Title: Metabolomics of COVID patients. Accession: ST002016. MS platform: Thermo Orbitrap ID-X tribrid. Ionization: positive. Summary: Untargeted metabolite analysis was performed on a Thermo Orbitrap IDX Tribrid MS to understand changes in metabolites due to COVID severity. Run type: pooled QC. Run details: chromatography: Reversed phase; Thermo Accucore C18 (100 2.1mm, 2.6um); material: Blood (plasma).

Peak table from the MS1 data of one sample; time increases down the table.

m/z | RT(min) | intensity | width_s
295.1902 | 10.33 | 5.2e5 | 5
223.1692 | 10.33 | 3.2e5 | 7
317.1724 | 10.33 | 2.2e5 | 5
286.3105 | 10.33 | 2.1e5 | 7
355.1726 | 10.33 | 2.0e5 | 3
332.1890 | 10.33 | 2.0e5 | 4
227.1278 | 10.33 | 1.9e5 | 6
116.9860 | 10.35 | 1.3e6 | 7
360.3623 | 10.35 | 5.7e5 | 5
432.3106 | 10.35 | 2.8e5 | 5
402.3576 | 10.35 | 2.7e5 | 3
237.1460 | 10.35 | 2.4e5 | 12
185.1536 | 10.35 | 2.3e5 | 13
450.3212 | 10.35 | 2.2e5 | 3
349.1985 | 10.35 | 1.8e5 | 14
270.3156 | 10.35 | 1.8e5 | 4
442.3526 | 10.35 | 1.7e5 | 3
424.3419 | 10.36 | 1.7e6 | 4
313.2373 | 10.36 | 2.9e5 | 12
416.3368 | 10.36 | 2.0e5 | 5
219.1378 | 10.36 | 1.6e5 | 8
339.2143 | 10.36 | 1.6e5 | 5
171.1380 | 10.37 | 1.1e6 | 4
284.3312 | 10.37 | 1.0e6 | 5
277.2010 | 10.37 | 4.4e5 | 3
254.2114 | 10.37 | 2.3e5 | 4
119.0856 | 10.38 | 1.1e6 | 7
135.0805 | 10.38 | 6.1e5 | 6
197.1535 | 10.38 | 3.5e5 | 14
531.2740 | 10.38 | 3.4e5 | 3
246.1522 | 10.38 | 2.9e5 | 5
453.1671 | 10.38 | 2.9e5 | 5
236.0691 | 10.38 | 2.8e5 | 5
295.1177 | 10.38 | 2.5e5 | 7
430.3888 | 10.38 | 2.5e5 | 6
443.1712 | 10.38 | 2.4e5 | 5
517.1364 | 10.38 | 2.3e5 | 5
236.0882 | 10.38 | 1.8e5 | 4
225.0910 | 10.39 | 1.7e6 | 4
400.3420 | 10.39 | 1.6e6 | 4
